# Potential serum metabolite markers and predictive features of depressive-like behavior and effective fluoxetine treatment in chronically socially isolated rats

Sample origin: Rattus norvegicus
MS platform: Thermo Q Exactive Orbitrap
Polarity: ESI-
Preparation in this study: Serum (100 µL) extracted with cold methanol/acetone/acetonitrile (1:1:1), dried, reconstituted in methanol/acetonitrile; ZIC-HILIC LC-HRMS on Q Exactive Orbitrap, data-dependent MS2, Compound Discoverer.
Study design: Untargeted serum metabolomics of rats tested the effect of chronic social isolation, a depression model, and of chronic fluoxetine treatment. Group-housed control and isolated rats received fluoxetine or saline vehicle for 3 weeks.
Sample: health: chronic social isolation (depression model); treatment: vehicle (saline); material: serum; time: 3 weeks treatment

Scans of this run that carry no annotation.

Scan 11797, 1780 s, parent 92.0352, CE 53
25-100%: 92.035
5-25%: 87.176

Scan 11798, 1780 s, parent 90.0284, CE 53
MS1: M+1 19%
25-100%: 90.028
5-25%: 50.279, 53.701, 67.821, 68.132, 69.014

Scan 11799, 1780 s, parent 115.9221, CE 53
25-100%: 56.013, 56.057, 57.994, 87.911

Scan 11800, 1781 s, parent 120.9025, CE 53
25-100%: 53.632, 62.742, 80.946, 91.974

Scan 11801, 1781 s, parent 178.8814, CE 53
25-100%: 57.976, 63.118, 65.109, 67.315, 75.409, 103.540, 112.005, 118.744, 125.390, 130.254

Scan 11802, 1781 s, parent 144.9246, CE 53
25-100%: 52.466, 56.312, 66.288, 82.087, 86.138, 87.028, 111.884, 137.225

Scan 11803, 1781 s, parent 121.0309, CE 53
25-100%: 53.986, 58.080, 70.023, 121.031

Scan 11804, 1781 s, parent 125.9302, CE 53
25-100%: 51.845, 60.532, 72.733, 91.974, 96.696, 120.474

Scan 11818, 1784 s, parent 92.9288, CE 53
25-100%: 54.263, 54.429, 57.926, 58.415, 59.844, 60.266, 65.015, 68.619, 74.839, 75.404

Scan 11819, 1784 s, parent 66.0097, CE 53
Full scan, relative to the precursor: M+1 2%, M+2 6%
25-100%: 66.010

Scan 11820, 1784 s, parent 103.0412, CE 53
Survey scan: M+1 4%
25-100%: 56.228, 71.517, 94.024, 96.920

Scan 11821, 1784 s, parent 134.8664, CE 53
25-100%: 58.492, 61.468, 62.185, 91.974, 93.653, 101.317, 134.866

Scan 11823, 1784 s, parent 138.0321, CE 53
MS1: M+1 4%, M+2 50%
25-100%: 53.558, 54.369, 75.312, 81.322, 84.926, 100.185

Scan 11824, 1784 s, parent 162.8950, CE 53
25-100%: 56.463, 61.988, 68.468, 69.423, 74.816, 78.148

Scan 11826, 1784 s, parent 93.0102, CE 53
25-100%: 58.040, 65.015, 93.011

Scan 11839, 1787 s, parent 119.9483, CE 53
25-100%: 61.988
5-25%: 85.012, 91.974, 115.080
0-5%: 50.923

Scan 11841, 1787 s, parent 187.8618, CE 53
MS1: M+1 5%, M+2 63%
25-100%: 61.988, 141.869, 159.880
5-25%: 62.996, 92.083

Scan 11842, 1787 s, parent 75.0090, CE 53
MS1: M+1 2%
25-100%: 50.710, 56.991, 71.835, 75.009

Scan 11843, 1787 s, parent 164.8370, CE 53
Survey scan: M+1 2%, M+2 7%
25-100%: 53.906, 91.978, 99.011, 164.837

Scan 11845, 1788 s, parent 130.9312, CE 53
25-100%: 54.819, 101.123, 104.485, 117.216, 117.602

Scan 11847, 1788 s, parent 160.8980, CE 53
25-100%: 55.969, 64.962, 88.269, 119.638

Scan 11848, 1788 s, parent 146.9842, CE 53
25-100%: 61.988
0-5%: 79.934, 89.025, 101.078

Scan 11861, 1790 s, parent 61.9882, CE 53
25-100%: 61.988

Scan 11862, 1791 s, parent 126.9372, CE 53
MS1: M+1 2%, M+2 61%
25-100%: 52.873, 54.463, 54.594, 68.242, 71.721, 75.793, 82.942, 82.947, 91.098

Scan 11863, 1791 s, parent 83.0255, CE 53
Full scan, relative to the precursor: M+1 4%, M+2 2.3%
25-100%: 59.898, 62.051, 74.890, 80.963, 83.026

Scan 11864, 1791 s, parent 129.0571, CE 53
25-100%: 56.680, 59.624, 65.388, 84.586, 84.944, 94.780, 97.242, 121.397
5-25%: 50.308, 53.426

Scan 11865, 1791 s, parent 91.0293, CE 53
25-100%: 50.113, 52.863, 55.050, 56.652, 58.807, 70.716, 75.887, 83.949

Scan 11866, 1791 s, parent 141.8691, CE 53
25-100%: 50.741, 50.986, 130.416

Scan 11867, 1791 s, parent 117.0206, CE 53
25-100%: 99.927
5-25%: 60.087, 66.473, 73.403

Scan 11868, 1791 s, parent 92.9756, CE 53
25-100%: 56.073, 64.970, 65.014, 65.038

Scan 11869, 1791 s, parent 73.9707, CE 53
25-100%: 50.678, 50.853, 54.049, 54.919, 70.363

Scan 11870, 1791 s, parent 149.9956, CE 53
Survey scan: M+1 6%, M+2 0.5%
25-100%: 51.313, 58.283, 62.346, 89.335, 91.014, 101.696, 112.815

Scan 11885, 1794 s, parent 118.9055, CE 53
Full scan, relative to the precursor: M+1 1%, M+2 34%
25-100%: 59.588, 75.524, 91.974

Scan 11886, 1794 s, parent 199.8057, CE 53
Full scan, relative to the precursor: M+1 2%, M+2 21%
25-100%: 116.048, 162.841, 164.837, 199.806

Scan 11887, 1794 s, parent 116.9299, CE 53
25-100%: 99.927, 116.930
5-25%: 51.194, 112.805

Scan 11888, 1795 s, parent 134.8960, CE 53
25-100%: 61.572, 106.517, 134.896
5-25%: 50.410, 58.750, 62.145, 75.610, 97.522, 102.550

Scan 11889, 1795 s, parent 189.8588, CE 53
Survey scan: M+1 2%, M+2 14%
25-100%: 52.886, 52.897, 59.149, 59.622, 61.988, 65.397, 74.571, 131.369, 134.194, 184.503

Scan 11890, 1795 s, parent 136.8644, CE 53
25-100%: 55.681, 58.471, 59.367, 60.821, 63.055, 83.662, 105.397, 108.688, 125.426, 136.864

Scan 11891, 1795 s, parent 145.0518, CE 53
25-100%: 52.897, 56.228, 115.973

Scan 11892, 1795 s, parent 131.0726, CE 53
25-100%: 66.747, 69.911, 77.350, 118.941

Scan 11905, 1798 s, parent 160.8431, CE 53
25-100%: 54.251, 80.507, 83.449, 110.128, 125.666, 160.843

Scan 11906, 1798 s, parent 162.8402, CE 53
25-100%: 162.840
5-25%: 54.953, 64.967, 110.063

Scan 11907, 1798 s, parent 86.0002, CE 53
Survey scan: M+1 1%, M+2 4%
25-100%: 86.000
5-25%: 63.899

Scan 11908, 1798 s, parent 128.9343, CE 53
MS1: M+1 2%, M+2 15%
25-100%: 51.933, 84.944, 105.041, 116.125

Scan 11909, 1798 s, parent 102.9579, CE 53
25-100%: 65.461, 75.613, 86.909, 87.713

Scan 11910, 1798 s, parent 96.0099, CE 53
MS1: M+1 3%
25-100%: 68.014, 70.160, 70.675

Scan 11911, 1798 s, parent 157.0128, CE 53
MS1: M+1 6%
25-100%: 55.391, 86.977, 89.025, 89.830, 99.048

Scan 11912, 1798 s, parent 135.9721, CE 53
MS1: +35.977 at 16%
25-100%: 50.480, 62.702, 63.441, 73.414, 73.863, 82.314, 116.908, 133.519

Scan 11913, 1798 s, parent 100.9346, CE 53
25-100%: 53.822, 56.000, 60.438, 84.617, 91.976

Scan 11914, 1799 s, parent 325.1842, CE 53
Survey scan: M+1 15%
25-100%: 91.975, 93.900, 130.175, 151.887, 183.013, 251.789, 283.900, 294.683, 325.183

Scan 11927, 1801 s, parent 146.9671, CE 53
25-100%: 61.988
0-5%: 70.530, 107.399, 122.419

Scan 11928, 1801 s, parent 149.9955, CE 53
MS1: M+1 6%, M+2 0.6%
25-100%: 51.908, 71.916, 106.005, 149.995

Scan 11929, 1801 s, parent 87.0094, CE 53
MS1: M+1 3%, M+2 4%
25-100%: 50.718, 56.085, 58.178, 74.235, 87.009

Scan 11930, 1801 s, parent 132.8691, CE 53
25-100%: 132.870
5-25%: 51.094, 67.452, 76.252, 90.100, 93.901, 99.453, 101.445

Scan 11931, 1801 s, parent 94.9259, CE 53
25-100%: 51.543, 52.970, 57.318, 64.393, 77.314, 94.926

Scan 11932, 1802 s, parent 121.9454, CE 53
25-100%: 61.988
5-25%: 56.808, 61.043, 92.738, 119.405

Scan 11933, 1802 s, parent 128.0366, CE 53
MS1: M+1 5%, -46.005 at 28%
25-100%: 62.510, 82.247, 84.286, 96.544

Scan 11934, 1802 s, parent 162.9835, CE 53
25-100%: 52.302, 61.326, 73.681, 76.645, 78.347, 80.353, 95.968, 143.976

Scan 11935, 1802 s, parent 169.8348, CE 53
25-100%: 54.959, 55.650, 56.565, 73.777, 83.335, 121.584, 124.261

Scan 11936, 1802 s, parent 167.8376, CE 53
25-100%: 51.114, 58.077, 58.775, 70.831, 119.436
